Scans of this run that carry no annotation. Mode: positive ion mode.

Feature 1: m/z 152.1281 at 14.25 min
69.994 8
73.065 7
78.999 55
79.997 19
83.997 13
88.004 53
89.002 17
89.060 5
91.009 14
98.961 8
100.014 21
111.020 5
115.964 100
117.959 34
133.974 20
135.970 6
138.980 24
140.975 9

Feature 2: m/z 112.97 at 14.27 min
60.908 7
71.940 22
72.937 15
79.054 20
79.996 67
81.996 12
84.994 10
89.002 100
90.001 13
98.007 10
100.957 12

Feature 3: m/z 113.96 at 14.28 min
53.019 12
62.024 68
67.022 8
67.054 4
69.032 4
69.070 8
71.029 100
71.940 3
72.937 7
73.065 11
78.037 13
79.054 17
80.034 3
82.014 90
83.014 7
96.081 9
97.065 3
100.024 4

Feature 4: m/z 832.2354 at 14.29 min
73.047 77
149.045 55
167.056 5
209.011 7
221.085 100
225.044 20
227.021 5
239.095 18
262.893 4
268.978 10
281.050 71
285.010 32
299.061 46
341.018 17
355.070 70
356.070 5
359.029 10
368.352 5

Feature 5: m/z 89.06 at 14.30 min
61.048 45
65.920 37
70.061 41
70.065 98
72.044 100
72.081 98

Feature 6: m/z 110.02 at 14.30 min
71.940 57
72.937 63
75.932 11
77.998 50
78.999 75
79.994 10
82.996 19
87.004 19
88.004 100

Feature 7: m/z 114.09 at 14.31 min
53.019 10
58.065 1
62.024 41
67.022 2
69.032 3
69.070 5
71.029 41
72.937 3
73.065 5
78.037 7
79.054 8
82.014 42
83.014 4
91.001 3
96.081 4
97.065 2
100.024 3
114.091 100

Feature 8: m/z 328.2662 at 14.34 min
75.026 100
84.959 3
93.037 8
98.984 20
117.073 13
189.876 9
190.872 4
207.886 8
208.883 4
217.870 8
218.868 12
235.881 4
236.878 4
245.863 15
246.862 21
263.876 8
264.874 10
286.218 15

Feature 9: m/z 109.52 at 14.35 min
65.992 6
68.993 21
70.942 2
71.940 36
72.937 77
77.001 4
77.999 100
82.996 22
85.006 6
87.004 64
89.008 5
89.951 2
90.948 20
94.012 8
96.972 2
97.969 11

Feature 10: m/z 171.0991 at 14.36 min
72.937 57
84.960 14
88.932 12
88.953 100
89.071 6
89.940 24
98.961 34
99.948 16
112.956 12
112.967 7
113.964 7
116.972 12
128.951 25
129.959 32
130.008 17
130.966 91
139.988 16
171.099 67

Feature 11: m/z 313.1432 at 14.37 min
84.960 12
91.054 100
92.058 2
149.023 52
174.900 36
201.898 5
202.895 56
220.906 7
229.893 5
230.869 2
230.890 58
248.900 17
249.887 3

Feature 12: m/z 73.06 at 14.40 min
54.174 51
55.007 50
56.050 100
56.530 52
59.003 60
60.339 58
60.630 66
62.547 55

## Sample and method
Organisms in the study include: Bacteria, Fungi
Mass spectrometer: Q Exactive Plus
Material: surface swab extract (ethanol) of wetted wood coupon
Extract: ethanol swab extract
Method: reverse phase LC-MS/MS, Q Exactive Plus
Dataset: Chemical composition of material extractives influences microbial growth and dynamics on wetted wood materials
